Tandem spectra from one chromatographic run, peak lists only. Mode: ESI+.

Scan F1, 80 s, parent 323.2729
| m/z | rel. int. |
|---|---|
| 92.9565 | 10 |
| 105.1414 | 9 |
| 180.1131 | 10 |
| 189.0911 | 12 |
| 207.1040 | 21 |
| 221.1747 | 31 |
| 222.1526 | 9 |
| 239.1823 | 11 |
| 245.1542 | 16 |
| 263.1664 | 100 |
| 273.1525 | 12 |
| 276.8165 | 17 |
| 291.1604 | 39 |
| 305.0306 | 16 |
| 306.2085 | 13 |

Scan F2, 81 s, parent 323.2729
| m/z | rel. int. |
|---|---|
| 221.1791 | 6 |
| 222.1943 | 6 |
| 235.2048 | 5 |
| 238.9883 | 4 |
| 249.1663 | 4 |
| 251.1716 | 15 |
| 263.0200 | 4 |
| 267.0507 | 5 |
| 269.3057 | 3 |
| 273.2267 | 5 |
| 277.2415 | 13 |
| 278.2796 | 52 |
| 287.2325 | 5 |
| 288.1785 | 7 |
| 291.1419 | 47 |
| 292.0485 | 3 |
| 305.2315 | 100 |
| 306.2482 | 24 |

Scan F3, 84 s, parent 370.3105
| m/z | rel. int. |
|---|---|
| 168.1920 | 11 |
| 243.1949 | 11 |
| 253.1375 | 11 |
| 282.1968 | 13 |
| 292.2621 | 29 |
| 293.3612 | 25 |
| 294.2444 | 38 |
| 307.3195 | 24 |
| 310.2925 | 16 |
| 325.3226 | 41 |
| 329.0103 | 20 |
| 332.2092 | 21 |
| 334.3210 | 100 |
| 352.1641 | 71 |
| 353.2487 | 57 |
| 355.0918 | 30 |
| 362.1466 | 18 |
| 363.1124 | 12 |

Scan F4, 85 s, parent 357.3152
| m/z | rel. int. |
|---|---|
| 172.1417 | 92 |
| 204.2465 | 15 |
| 243.1484 | 16 |
| 257.1144 | 11 |
| 265.1426 | 23 |
| 269.1686 | 12 |
| 277.2594 | 12 |
| 281.2157 | 12 |
| 292.2941 | 19 |
| 293.2867 | 11 |
| 294.3266 | 100 |
| 297.2207 | 13 |
| 301.1010 | 47 |
| 312.1959 | 96 |
| 321.2842 | 10 |
| 325.1710 | 26 |
| 339.2170 | 52 |
| 340.1989 | 15 |

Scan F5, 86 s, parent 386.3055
| m/z | rel. int. |
|---|---|
| 222.0304 | 5 |
| 269.0003 | 9 |
| 276.2179 | 100 |
| 293.3617 | 11 |
| 294.1600 | 59 |
| 302.0151 | 8 |
| 309.2205 | 9 |
| 310.1475 | 5 |
| 323.2464 | 72 |
| 328.2369 | 35 |
| 330.1642 | 13 |
| 331.1775 | 8 |
| 341.2054 | 68 |
| 350.1880 | 5 |
| 351.2586 | 8 |
| 354.2306 | 8 |
| 368.1931 | 29 |
| 369.2564 | 26 |

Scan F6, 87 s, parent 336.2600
| m/z | rel. int. |
|---|---|
| 174.0436 | 13 |
| 196.1673 | 15 |
| 215.1812 | 9 |
| 234.1535 | 11 |
| 236.1899 | 8 |
| 238.9353 | 9 |
| 247.2635 | 10 |
| 273.2812 | 9 |
| 275.8686 | 16 |
| 295.2234 | 20 |
| 301.1604 | 26 |
| 304.0949 | 16 |
| 305.0779 | 20 |
| 307.1565 | 10 |
| 317.1593 | 12 |
| 318.3480 | 100 |
| 319.3046 | 70 |
| 320.6998 | 10 |

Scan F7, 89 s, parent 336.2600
| m/z | rel. int. |
|---|---|
| 182.0949 | 18 |
| 189.0714 | 13 |
| 195.2100 | 40 |
| 205.0517 | 23 |
| 206.0969 | 17 |
| 206.9392 | 13 |
| 215.0882 | 13 |
| 222.9684 | 24 |
| 224.0611 | 25 |
| 238.2499 | 13 |
| 264.0477 | 17 |
| 291.0259 | 16 |
| 301.1661 | 40 |
| 302.3574 | 14 |
| 304.1735 | 45 |
| 318.2594 | 100 |
| 319.2598 | 93 |
| 327.9637 | 45 |

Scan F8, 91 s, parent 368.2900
| m/z | rel. int. |
|---|---|
| 142.0513 | 6 |
| 169.0875 | 4 |
| 198.1140 | 100 |
| 234.1151 | 3 |
| 290.1778 | 21 |
| 308.1880 | 3 |
| 318.1727 | 4 |
| 332.2226 | 4 |
| 336.1819 | 2 |
| 350.1992 | 51 |

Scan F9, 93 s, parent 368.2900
| m/z | rel. int. |
|---|---|
| 142.0703 | 3 |
| 198.0603 | 54 |
| 199.1213 | 5 |
| 290.1972 | 19 |
| 292.3615 | 2 |
| 310.1342 | 3 |
| 327.1339 | 5 |
| 332.3000 | 6 |
| 350.1640 | 100 |
| 351.1691 | 17 |

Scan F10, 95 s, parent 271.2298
| m/z | rel. int. |
|---|---|
| 67.0857 | 5 |
| 109.1325 | 6 |
| 128.9472 | 9 |
| 171.0837 | 9 |
| 173.0964 | 6 |
| 177.1266 | 7 |
| 199.1586 | 86 |
| 201.1945 | 11 |
| 215.0523 | 5 |
| 225.1995 | 6 |
| 229.1106 | 22 |
| 230.1133 | 6 |
| 235.1696 | 49 |
| 239.3008 | 6 |
| 243.7835 | 14 |
| 253.1565 | 100 |
| 254.1474 | 17 |
| 255.2082 | 6 |

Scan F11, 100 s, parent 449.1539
| m/z | rel. int. |
|---|---|
| 109.0774 | 3 |
| 147.1192 | 2 |
| 242.2279 | 2 |
| 260.9948 | 12 |
| 337.0265 | 50 |
| 393.0894 | 100 |
| 449.1530 | 21 |

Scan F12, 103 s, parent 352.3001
| m/z | rel. int. |
|---|---|
| 180.1194 | 9 |
| 194.1990 | 10 |
| 233.2676 | 11 |
| 240.1430 | 15 |
| 255.0711 | 10 |
| 272.2028 | 14 |
| 280.2078 | 11 |
| 281.8624 | 15 |
| 289.2142 | 28 |
| 292.2292 | 17 |
| 294.3562 | 36 |
| 296.2649 | 14 |
| 306.2568 | 12 |
| 307.1517 | 27 |
| 316.3416 | 15 |
| 329.1258 | 15 |
| 334.2495 | 100 |
| 335.1996 | 61 |

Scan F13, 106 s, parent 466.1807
| m/z | rel. int. |
|---|---|
| 135.0091 | 3 |
| 381.1186 | 3 |
| 406.2933 | 2 |
| 409.1228 | 2 |
| 409.9435 | 2 |
| 421.2188 | 10 |
| 434.1482 | 3 |
| 437.3883 | 3 |
| 448.2326 | 16 |
| 449.1197 | 100 |
| 449.8647 | 3 |
| 457.0609 | 4 |
| 457.7357 | 3 |

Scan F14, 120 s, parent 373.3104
| m/z | rel. int. |
|---|---|
| 172.0861 | 58 |
| 193.1022 | 32 |
| 196.1329 | 11 |
| 198.2044 | 24 |
| 200.1190 | 9 |
| 202.0331 | 38 |
| 210.2132 | 90 |
| 216.2663 | 32 |
| 227.1830 | 9 |
| 229.1613 | 13 |
| 285.1333 | 13 |
| 292.2319 | 22 |
| 310.2928 | 100 |
| 328.3014 | 64 |
| 355.2771 | 39 |
| 356.2061 | 25 |
| 357.1737 | 36 |
| 364.8578 | 16 |

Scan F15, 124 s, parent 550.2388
| m/z | rel. int. |
|---|---|
| 164.0058 | 7 |
| 331.2180 | 4 |
| 369.2877 | 29 |
| 379.1022 | 4 |
| 451.2321 | 6 |
| 464.1725 | 4 |
| 466.2956 | 5 |
| 487.3496 | 7 |
| 490.2474 | 4 |
| 494.3120 | 12 |
| 496.0348 | 3 |
| 496.9699 | 3 |
| 504.3783 | 6 |
| 513.3344 | 4 |
| 532.1905 | 32 |
| 533.1333 | 13 |
| 538.9398 | 3 |
| 550.2463 | 100 |

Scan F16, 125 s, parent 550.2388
| m/z | rel. int. |
|---|---|
| 164.0085 | 3 |
| 331.1946 | 9 |
| 369.2225 | 20 |
| 387.1896 | 6 |
| 461.2884 | 7 |
| 489.0128 | 4 |
| 489.9539 | 3 |
| 494.2379 | 27 |
| 495.1199 | 4 |
| 503.5435 | 4 |
| 504.9375 | 3 |
| 506.3223 | 5 |
| 510.4047 | 6 |
| 518.3438 | 4 |
| 532.1771 | 39 |
| 533.2664 | 14 |
| 541.9040 | 5 |
| 550.2416 | 100 |

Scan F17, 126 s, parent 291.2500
| m/z | rel. int. |
|---|---|
| 119.1223 | 4 |
| 133.0478 | 5 |
| 151.1609 | 11 |
| 195.1103 | 6 |
| 217.0190 | 5 |
| 219.2787 | 10 |
| 221.0736 | 100 |
| 235.0614 | 11 |
| 245.2276 | 18 |
| 246.1302 | 5 |
| 247.2927 | 6 |
| 255.1974 | 8 |
| 256.2641 | 16 |
| 259.1412 | 22 |
| 263.3064 | 26 |
| 273.2310 | 92 |
| 274.2262 | 41 |
| 275.2415 | 8 |

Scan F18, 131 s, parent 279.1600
| m/z | rel. int. |
|---|---|
| 123.1222 | 12 |
| 131.0913 | 7 |
| 133.1481 | 6 |
| 149.0631 | 29 |
| 167.1173 | 13 |
| 177.0190 | 8 |
| 179.1162 | 9 |
| 195.2296 | 12 |
| 205.1604 | 41 |
| 209.1060 | 9 |
| 219.2001 | 8 |
| 233.2214 | 8 |
| 243.2718 | 31 |
| 244.3029 | 12 |
| 247.1431 | 11 |
| 251.1499 | 14 |
| 261.1732 | 100 |
| 262.2514 | 48 |

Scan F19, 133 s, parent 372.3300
| m/z | rel. int. |
|---|---|
| 130.1077 | 11 |
| 226.1449 | 21 |
| 242.2655 | 15 |
| 260.1393 | 11 |
| 309.2778 | 38 |
| 319.2841 | 8 |
| 327.1641 | 100 |
| 329.3305 | 11 |
| 334.3169 | 16 |
| 336.1703 | 46 |
| 337.3492 | 9 |
| 340.1867 | 9 |
| 350.7890 | 6 |
| 354.2319 | 45 |
| 355.2906 | 41 |
| 356.1659 | 66 |
| 357.2075 | 6 |
| 363.1733 | 11 |

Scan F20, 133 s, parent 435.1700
| m/z | rel. int. |
|---|---|
| 98.9850 | 35 |
| 117.0107 | 13 |
| 147.0212 | 7 |
| 159.0229 | 3 |
| 165.0324 | 33 |
| 183.0430 | 71 |
| 210.9526 | 5 |
| 225.2477 | 2 |
| 229.0041 | 100 |
| 379.1094 | 7 |

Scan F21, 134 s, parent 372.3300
| m/z | rel. int. |
|---|---|
| 208.1438 | 7 |
| 226.1134 | 10 |
| 242.2896 | 9 |
| 259.1494 | 7 |
| 260.3000 | 24 |
| 282.1324 | 12 |
| 309.2381 | 43 |
| 327.2178 | 100 |
| 328.1589 | 8 |
| 334.2822 | 21 |
| 336.2473 | 43 |
| 337.2490 | 11 |
| 350.7006 | 10 |
| 354.2569 | 75 |
| 355.2825 | 44 |
| 356.1469 | 80 |
| 357.0960 | 11 |
| 363.1237 | 10 |

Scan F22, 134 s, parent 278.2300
| m/z | rel. int. |
|---|---|
| 151.1137 | 1 |
| 152.1164 | 1 |
| 232.2167 | 1 |
| 243.2132 | 1 |
| 250.2271 | 4 |
| 260.2029 | 15 |
| 261.2063 | 13 |
| 278.2342 | 100 |

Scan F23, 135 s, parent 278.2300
| m/z | rel. int. |
|---|---|
| 149.1362 | 3 |
| 151.1672 | 4 |
| 152.1063 | 4 |
| 163.1090 | 4 |
| 175.1853 | 3 |
| 177.2033 | 7 |
| 194.2421 | 3 |
| 208.1668 | 2 |
| 222.2395 | 6 |
| 232.2311 | 3 |
| 241.2366 | 2 |
| 243.2408 | 21 |
| 250.2560 | 10 |
| 260.2592 | 23 |
| 261.2098 | 100 |

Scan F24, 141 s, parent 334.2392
| m/z | rel. int. |
|---|---|
| 182.1526 | 17 |
| 194.1348 | 49 |
| 206.1383 | 18 |
| 208.0943 | 22 |
| 221.8899 | 26 |
| 236.2094 | 20 |
| 237.1906 | 8 |
| 252.8165 | 9 |
| 271.1986 | 9 |
| 272.1053 | 16 |
| 276.1974 | 21 |
| 288.1614 | 16 |
| 290.0848 | 8 |
| 296.3075 | 71 |
| 299.2655 | 39 |
| 302.2205 | 33 |
| 316.3051 | 100 |
| 317.2383 | 72 |

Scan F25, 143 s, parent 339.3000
| m/z | rel. int. |
|---|---|
| 92.9800 | 28 |
| 99.0927 | 24 |
| 128.9546 | 34 |
| 163.1597 | 24 |
| 215.0275 | 24 |
| 227.2110 | 25 |
| 234.9653 | 24 |
| 245.8423 | 23 |
| 316.8627 | 34 |
| 330.9230 | 100 |
| 331.9223 | 30 |

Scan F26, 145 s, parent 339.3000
| m/z | rel. int. |
|---|---|
| 209.1942 | 10 |
| 228.1056 | 9 |
| 238.2929 | 9 |
| 253.0519 | 10 |
| 267.2701 | 7 |
| 268.2975 | 7 |
| 276.2838 | 68 |
| 281.0615 | 8 |
| 283.1514 | 22 |
| 292.3450 | 28 |
| 294.3103 | 56 |
| 296.1323 | 13 |
| 297.1747 | 16 |
| 303.2906 | 17 |
| 307.2482 | 31 |
| 321.2655 | 70 |
| 322.2293 | 51 |
| 323.1953 | 100 |

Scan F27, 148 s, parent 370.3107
| m/z | rel. int. |
|---|---|
| 262.1836 | 13 |
| 269.3070 | 15 |
| 289.2932 | 18 |
| 293.1177 | 13 |
| 294.3519 | 12 |
| 307.2248 | 27 |
| 312.2961 | 62 |
| 313.2194 | 12 |
| 324.1555 | 18 |
| 325.2372 | 31 |
| 327.1524 | 33 |
| 328.1805 | 14 |
| 332.3778 | 16 |
| 334.3064 | 59 |
| 335.1683 | 23 |
| 338.2642 | 26 |
| 352.2393 | 100 |
| 353.2870 | 59 |

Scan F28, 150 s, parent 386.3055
| m/z | rel. int. |
|---|---|
| 259.1643 | 4 |
| 276.1912 | 100 |
| 292.2922 | 4 |
| 293.3321 | 4 |
| 294.2932 | 17 |
| 310.3083 | 3 |
| 314.1526 | 3 |
| 317.9222 | 2 |
| 323.2894 | 29 |
| 331.1534 | 3 |
| 339.3011 | 8 |
| 341.2517 | 29 |
| 342.1741 | 4 |
| 351.2332 | 7 |
| 354.0987 | 4 |
| 355.1941 | 2 |
| 368.2085 | 18 |
| 369.2044 | 18 |

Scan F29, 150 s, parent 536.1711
| m/z | rel. int. |
|---|---|
| 148.1382 | 3 |
| 149.0459 | 49 |
| 167.0566 | 22 |
| 221.0858 | 7 |
| 223.0657 | 11 |
| 239.0963 | 6 |
| 251.8820 | 3 |
| 262.8306 | 3 |
| 281.0534 | 48 |
| 299.0641 | 100 |
| 326.9707 | 4 |
| 341.0246 | 3 |
| 344.9793 | 20 |
| 355.0708 | 4 |
| 359.0303 | 18 |
| 415.0401 | 55 |
| 440.7855 | 3 |
| 534.3963 | 4 |

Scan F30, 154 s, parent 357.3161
| m/z | rel. int. |
|---|---|
| 115.1546 | 24 |
| 243.1507 | 12 |
| 245.3043 | 12 |
| 257.1223 | 6 |
| 265.0576 | 10 |
| 269.0721 | 16 |
| 293.2231 | 8 |
| 294.2975 | 41 |
| 297.2787 | 35 |
| 298.6917 | 6 |
| 300.1451 | 7 |
| 301.0692 | 21 |
| 312.1616 | 100 |
| 325.2511 | 11 |
| 329.3479 | 10 |
| 339.2033 | 49 |
| 340.2050 | 33 |
| 348.4325 | 7 |

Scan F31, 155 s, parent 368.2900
| m/z | rel. int. |
|---|---|
| 142.0512 | 6 |
| 169.0882 | 3 |
| 198.1140 | 100 |
| 236.1655 | 3 |
| 290.1777 | 21 |
| 308.1890 | 3 |
| 318.1731 | 5 |
| 332.2229 | 3 |
| 336.1847 | 3 |
| 350.1992 | 55 |

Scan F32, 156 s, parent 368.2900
| m/z | rel. int. |
|---|---|
| 142.1157 | 3 |
| 175.1227 | 2 |
| 197.2000 | 2 |
| 198.1294 | 43 |
| 199.0181 | 2 |
| 234.1722 | 5 |
| 290.2414 | 14 |
| 291.2954 | 2 |
| 310.2186 | 6 |
| 318.1973 | 4 |
| 319.2838 | 3 |
| 322.3514 | 3 |
| 323.1364 | 4 |
| 327.1135 | 7 |
| 332.2725 | 4 |
| 336.8669 | 3 |
| 350.1885 | 100 |
| 351.2609 | 18 |

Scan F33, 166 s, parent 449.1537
| m/z | rel. int. |
|---|---|
| 109.0766 | 4 |
| 137.9676 | 2 |
| 147.1194 | 3 |
| 153.9288 | 2 |
| 170.1191 | 3 |
| 208.8962 | 2 |
| 256.2837 | 2 |
| 260.9944 | 13 |
| 337.0263 | 47 |
| 343.8682 | 2 |
| 393.0899 | 100 |
| 414.3398 | 3 |
| 423.4358 | 2 |
| 449.1513 | 19 |

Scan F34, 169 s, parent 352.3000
| m/z | rel. int. |
|---|---|
| 114.0145 | 5 |
| 206.1359 | 6 |
| 208.2278 | 7 |
| 222.1434 | 14 |
| 241.1665 | 5 |
| 266.9964 | 9 |
| 290.3312 | 7 |
| 292.9464 | 10 |
| 294.3123 | 27 |
| 296.3414 | 8 |
| 307.2480 | 28 |
| 309.2424 | 6 |
| 320.2480 | 21 |
| 321.1421 | 7 |
| 324.1680 | 15 |
| 334.3214 | 100 |
| 335.1395 | 53 |
| 343.6637 | 9 |

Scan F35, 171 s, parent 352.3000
| m/z | rel. int. |
|---|---|
| 99.0582 | 25 |
| 101.1165 | 20 |
| 115.0108 | 24 |
| 224.1760 | 28 |
| 231.1659 | 16 |
| 234.2268 | 21 |
| 251.1196 | 24 |
| 275.0360 | 15 |
| 289.3210 | 48 |
| 294.2585 | 100 |
| 297.2738 | 15 |
| 307.2749 | 46 |
| 316.1908 | 45 |
| 320.2117 | 55 |
| 322.2503 | 23 |
| 334.2487 | 85 |
| 335.2137 | 64 |
| 336.1053 | 19 |

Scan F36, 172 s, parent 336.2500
| m/z | rel. int. |
|---|---|
| 136.0352 | 6 |
| 184.2106 | 7 |
| 194.1411 | 23 |
| 206.9995 | 7 |
| 209.9835 | 10 |
| 222.1116 | 6 |
| 251.0908 | 8 |
| 255.2329 | 8 |
| 265.2859 | 6 |
| 273.1173 | 14 |
| 291.2176 | 16 |
| 294.3673 | 16 |
| 304.0597 | 21 |
| 305.1543 | 13 |
| 308.2060 | 8 |
| 318.3525 | 100 |
| 319.2316 | 61 |
| 327.7691 | 8 |

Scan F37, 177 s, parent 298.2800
| m/z | rel. int. |
|---|---|
| 97.1049 | 2 |
| 111.1134 | 3 |
| 125.1213 | 3 |
| 179.1636 | 3 |
| 197.1927 | 2 |
| 207.1358 | 2 |
| 245.2449 | 14 |
| 263.2279 | 44 |
| 280.2597 | 51 |
| 281.2514 | 100 |

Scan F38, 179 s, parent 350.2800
| m/z | rel. int. |
|---|---|
| 126.9000 | 27 |
| 132.8532 | 29 |
| 151.0988 | 48 |
| 174.0918 | 28 |
| 176.1085 | 64 |
| 206.1192 | 52 |
| 232.7429 | 27 |
| 234.1149 | 35 |
| 249.8804 | 23 |
| 253.8975 | 25 |
| 275.2032 | 49 |
| 287.0165 | 26 |
| 290.1775 | 95 |
| 308.1017 | 28 |
| 317.1446 | 26 |
| 318.1726 | 100 |
| 333.8280 | 22 |
| 336.1834 | 76 |

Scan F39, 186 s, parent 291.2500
| m/z | rel. int. |
|---|---|
| 151.1042 | 12 |
| 153.0844 | 12 |
| 180.0937 | 7 |
| 191.1910 | 8 |
| 193.1122 | 6 |
| 199.2094 | 7 |
| 219.2793 | 12 |
| 221.0655 | 26 |
| 231.1452 | 6 |
| 234.9592 | 14 |
| 245.2102 | 19 |
| 250.0422 | 6 |
| 255.2863 | 11 |
| 259.1918 | 8 |
| 263.2092 | 32 |
| 273.1891 | 100 |
| 274.2586 | 63 |
| 275.2024 | 79 |

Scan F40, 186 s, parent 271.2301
| m/z | rel. int. |
|---|---|
| 98.9761 | 90 |
| 104.1292 | 39 |
| 153.1280 | 50 |
| 217.1457 | 50 |
| 231.9236 | 100 |
| 251.2753 | 43 |
| 253.1619 | 82 |

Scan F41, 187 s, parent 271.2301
| m/z | rel. int. |
|---|---|
| 111.0791 | 4 |
| 155.0990 | 6 |
| 157.1655 | 7 |
| 167.1443 | 7 |
| 183.2027 | 13 |
| 197.0913 | 7 |
| 201.1922 | 7 |
| 207.0070 | 3 |
| 211.2265 | 18 |
| 215.2098 | 13 |
| 221.2300 | 5 |
| 225.1897 | 4 |
| 235.2801 | 29 |
| 239.2383 | 14 |
| 243.0626 | 8 |
| 244.2877 | 4 |
| 253.2370 | 100 |
| 254.2445 | 14 |

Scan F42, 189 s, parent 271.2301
| m/z | rel. int. |
|---|---|
| 155.0661 | 9 |
| 161.1930 | 4 |
| 167.1954 | 18 |
| 177.1306 | 6 |
| 179.2182 | 7 |
| 184.1658 | 6 |
| 185.1386 | 10 |
| 199.2148 | 17 |
| 212.0776 | 6 |
| 212.9966 | 4 |
| 215.1322 | 9 |
| 225.1761 | 8 |
| 229.2148 | 6 |
| 239.2288 | 36 |
| 239.9448 | 4 |
| 243.1558 | 24 |
| 253.2627 | 100 |
| 254.1914 | 9 |

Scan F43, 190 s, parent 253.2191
| m/z | rel. int. |
|---|---|
| 111.1493 | 4 |
| 123.1066 | 2 |
| 127.1511 | 10 |
| 137.1373 | 5 |
| 141.1075 | 10 |
| 147.1704 | 3 |
| 151.1539 | 4 |
| 155.2009 | 3 |
| 171.1504 | 3 |
| 174.9720 | 5 |
| 176.9692 | 3 |
| 193.1699 | 6 |
| 197.1854 | 4 |
| 207.1792 | 21 |
| 217.2145 | 22 |
| 225.1196 | 2 |
| 235.1920 | 100 |
| 236.1808 | 11 |

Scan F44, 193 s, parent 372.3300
| m/z | rel. int. |
|---|---|
| 228.2401 | 18 |
| 241.1464 | 15 |
| 242.2242 | 29 |
| 253.1168 | 11 |
| 259.1786 | 31 |
| 272.2200 | 10 |
| 300.1934 | 10 |
| 309.2896 | 39 |
| 312.2121 | 13 |
| 315.1412 | 16 |
| 316.2737 | 20 |
| 327.2193 | 98 |
| 328.2455 | 12 |
| 334.3181 | 51 |
| 336.2647 | 31 |
| 354.1512 | 100 |
| 355.2407 | 54 |
| 356.1713 | 96 |

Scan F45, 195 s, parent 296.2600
| m/z | rel. int. |
|---|---|
| 233.1730 | 3 |
| 243.2890 | 4 |
| 261.1994 | 16 |
| 278.2328 | 18 |
| 279.2322 | 100 |

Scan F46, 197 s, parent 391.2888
| m/z | rel. int. |
|---|---|
| 71.0586 | 23 |
| 113.0742 | 33 |
| 148.9287 | 79 |
| 167.0444 | 25 |
| 195.1077 | 3 |
| 261.0358 | 16 |
| 279.0724 | 100 |
| 326.1053 | 2 |
| 329.2195 | 3 |
| 346.2284 | 3 |
| 347.3524 | 2 |
| 373.2942 | 24 |
| 374.1663 | 7 |

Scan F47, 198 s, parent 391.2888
| m/z | rel. int. |
|---|---|
| 113.0741 | 38 |
| 148.9588 | 94 |
| 166.9925 | 28 |
| 260.9728 | 23 |
| 279.0938 | 100 |
| 316.2455 | 3 |
| 359.2050 | 4 |
| 373.1480 | 11 |
| 374.2443 | 3 |
| 382.1890 | 4 |

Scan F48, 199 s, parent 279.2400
| m/z | rel. int. |
|---|---|
| 95.0851 | 10 |
| 123.1589 | 11 |
| 127.1143 | 17 |
| 135.0452 | 14 |
| 137.0755 | 10 |
| 149.0492 | 13 |
| 151.0302 | 13 |
| 163.1752 | 15 |
| 181.0566 | 12 |
| 205.1078 | 33 |
| 209.1161 | 14 |
| 223.1051 | 17 |
| 233.2536 | 12 |
| 243.2038 | 27 |
| 244.1759 | 14 |
| 247.1367 | 12 |
| 261.1557 | 100 |
| 262.2874 | 49 |

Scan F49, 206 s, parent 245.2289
| m/z | rel. int. |
|---|---|
| 81.1094 | 11 |
| 95.1150 | 15 |
| 104.8973 | 18 |
| 119.1480 | 25 |
| 121.1357 | 34 |
| 133.0838 | 55 |
| 135.1377 | 19 |
| 147.0995 | 82 |
| 149.0809 | 69 |
| 161.1974 | 100 |
| 163.1877 | 53 |
| 171.0938 | 12 |
| 175.1431 | 89 |
| 189.1418 | 78 |
| 201.1936 | 13 |
| 217.2625 | 42 |
| 227.1489 | 30 |
| 228.1018 | 14 |

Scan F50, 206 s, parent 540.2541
| m/z | rel. int. |
|---|---|
| 108.0453 | 2 |
| 117.0109 | 3 |
| 179.0484 | 5 |
| 181.0275 | 10 |
| 201.1039 | 3 |
| 283.1115 | 3 |
| 313.1226 | 8 |
| 321.0300 | 3 |
| 331.1331 | 69 |
| 369.1852 | 40 |
| 377.0942 | 43 |
| 387.1961 | 62 |
| 409.1206 | 38 |
| 433.1575 | 100 |
| 439.1311 | 5 |
| 447.1740 | 4 |
| 465.1841 | 50 |
| 495.1943 | 29 |

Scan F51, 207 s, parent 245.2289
| m/z | rel. int. |
|---|---|
| 119.1505 | 32 |
| 120.9961 | 24 |
| 123.1252 | 11 |
| 133.1387 | 67 |
| 135.1266 | 21 |
| 137.1322 | 7 |
| 147.1580 | 59 |
| 149.1477 | 61 |
| 151.1984 | 17 |
| 161.0993 | 96 |
| 163.1925 | 49 |
| 171.0638 | 7 |
| 175.1650 | 68 |
| 187.2157 | 10 |
| 189.2065 | 100 |
| 203.1971 | 30 |
| 217.1739 | 21 |
| 227.1869 | 11 |

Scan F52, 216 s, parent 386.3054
| m/z | rel. int. |
|---|---|
| 206.0952 | 5 |
| 259.2464 | 4 |
| 264.2669 | 3 |
| 268.0725 | 4 |
| 276.1584 | 100 |
| 293.2991 | 12 |
| 294.2391 | 30 |
| 304.8308 | 3 |
| 310.1751 | 3 |
| 323.2584 | 30 |
| 326.3054 | 3 |
| 331.1844 | 28 |
| 341.3143 | 71 |
| 342.2147 | 11 |
| 354.1750 | 10 |
| 355.1798 | 3 |
| 368.2797 | 18 |
| 369.2031 | 47 |

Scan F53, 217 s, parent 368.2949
| m/z | rel. int. |
|---|---|
| 142.0510 | 11 |
| 169.0875 | 4 |
| 181.0287 | 3 |
| 198.1140 | 100 |
| 245.9336 | 2 |
| 290.1777 | 17 |
| 318.1722 | 7 |
| 350.1989 | 39 |

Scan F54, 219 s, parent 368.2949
| m/z | rel. int. |
|---|---|
| 175.1748 | 4 |
| 181.0566 | 5 |
| 198.1396 | 40 |
| 234.1632 | 3 |
| 290.2151 | 17 |
| 294.1201 | 6 |
| 305.2290 | 4 |
| 308.3327 | 3 |
| 310.1646 | 6 |
| 323.1229 | 3 |
| 327.1477 | 6 |
| 332.3944 | 8 |
| 333.2422 | 4 |
| 336.2613 | 11 |
| 337.1791 | 2 |
| 340.3584 | 4 |
| 350.1746 | 100 |
| 351.2407 | 31 |

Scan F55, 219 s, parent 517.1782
| m/z | rel. int. |
|---|---|
| 409.1783 | 14 |
| 455.1394 | 13 |
| 456.1448 | 1 |
| 487.1663 | 4 |
| 517.1774 | 100 |

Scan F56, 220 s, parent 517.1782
| m/z | rel. int. |
|---|---|
| 309.6780 | 7 |
| 316.1698 | 12 |
| 377.1822 | 8 |
| 392.1565 | 6 |
| 409.1409 | 66 |
| 410.3224 | 27 |
| 431.9955 | 9 |
| 441.9737 | 6 |
| 445.8381 | 12 |
| 454.1890 | 7 |
| 455.0763 | 100 |
| 472.8499 | 13 |
| 485.2572 | 10 |
| 487.2581 | 80 |
| 488.3223 | 19 |
| 499.1882 | 51 |
| 500.3986 | 20 |
| 508.0386 | 11 |

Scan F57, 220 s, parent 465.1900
| m/z | rel. int. |
|---|---|
| 117.0109 | 4 |
| 147.0216 | 5 |
| 179.0488 | 4 |
| 181.0273 | 4 |
| 195.0429 | 7 |
| 213.0542 | 17 |
| 229.0039 | 2 |
| 259.0153 | 19 |
| 313.1220 | 3 |
| 321.0285 | 4 |
| 331.1332 | 89 |
| 369.1859 | 17 |
| 377.0946 | 32 |
| 387.1961 | 58 |
| 409.0707 | 3 |
| 409.1214 | 14 |
| 433.1576 | 100 |
| 447.1711 | 6 |

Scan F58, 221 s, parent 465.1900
| m/z | rel. int. |
|---|---|
| 213.1212 | 4 |
| 258.9481 | 21 |
| 331.3078 | 4 |
| 377.0768 | 2 |
| 387.2000 | 65 |
| 402.3564 | 4 |
| 409.1308 | 28 |
| 420.3683 | 3 |
| 433.1513 | 100 |
| 436.0594 | 3 |
| 447.2499 | 8 |

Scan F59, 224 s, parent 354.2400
| m/z | rel. int. |
|---|---|
| 103.0763 | 100 |
| 106.0453 | 3 |
| 107.8588 | 4 |
| 156.0974 | 3 |
| 163.1336 | 4 |
| 193.9243 | 3 |
| 195.8022 | 3 |
| 199.8202 | 3 |
| 327.3267 | 4 |
| 330.9230 | 51 |
| 331.9184 | 5 |
| 336.2238 | 24 |
| 343.3099 | 3 |
| 348.7163 | 3 |
| 354.2426 | 95 |

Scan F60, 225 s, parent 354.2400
| m/z | rel. int. |
|---|---|
| 103.0578 | 100 |
| 175.1606 | 53 |
| 192.1251 | 5 |
| 211.0938 | 5 |
| 216.0842 | 9 |
| 252.2340 | 5 |
| 266.9798 | 38 |
| 268.7562 | 6 |
| 272.9117 | 5 |
| 290.2472 | 8 |
| 291.2468 | 17 |
| 308.3139 | 8 |
| 309.2160 | 19 |
| 317.0325 | 6 |
| 318.0941 | 12 |
| 336.2471 | 88 |
| 337.2367 | 40 |
| 337.9220 | 6 |

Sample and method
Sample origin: Mus musculus
Instrument: LTQ Orbitrap Velos
Preparation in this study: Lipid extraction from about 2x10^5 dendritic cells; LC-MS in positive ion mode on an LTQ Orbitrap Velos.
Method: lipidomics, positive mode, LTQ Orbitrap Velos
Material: dendritic cells
Treatment: untreated
Time: 0 h
Project: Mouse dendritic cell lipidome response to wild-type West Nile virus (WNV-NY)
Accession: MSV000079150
